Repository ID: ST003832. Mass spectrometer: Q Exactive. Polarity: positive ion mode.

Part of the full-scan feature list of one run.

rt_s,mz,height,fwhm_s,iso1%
1109,168.946,3.5e7,35,-
1109,424.864,1.1e7,26,5
1109,676.810,3.8e6,26,11
1109,212.936,2.2e6,32,-
1109,782.774,1.7e6,25,11
1109,804.758,1.3e6,25,15
1109,358.892,1.3e6,28,-
1109,358.918,1.2e6,28,-
1109,274.935,1.1e6,32,-
1109,780.801,8.4e5,20,-
1109,403.885,7.3e5,25,43
1109,811.802,7.2e5,23,-
1109,937.776,7.2e5,13,-
1109,833.784,6.3e5,20,-
1109,864.783,6.1e5,22,-
1109,442.901,5.7e5,26,-
1111,552.811,8.7e6,26,7
1111,354.895,1.5e6,29,-
1111,643.837,6.7e5,19,-
1111,541.820,5.8e5,22,-
1111,749.801,5.7e5,25,-
1112,274.910,7.0e7,31,3
1112,486.839,9.3e6,28,-
1112,508.847,4.9e6,28,-
1112,530.829,4.0e6,26,7
1112,658.774,3.6e6,26,9
1112,614.810,3.6e6,26,-
1112,738.811,2.7e6,25,11
1112,420.866,2.3e6,28,-
1112,764.737,1.7e6,25,11
1112,698.765,1.3e6,25,-
1112,381.877,9.3e5,26,-
1112,727.819,9.0e5,16,-
1112,696.819,8.3e5,20,-
1112,342.886,7.6e5,28,-
1112,932.704,6.3e5,23,-
1112,707.811,6.0e5,19,-
1112,948.765,5.6e5,20,-
1112,718.801,5.6e5,10,-
1112,674.837,5.1e5,26,-
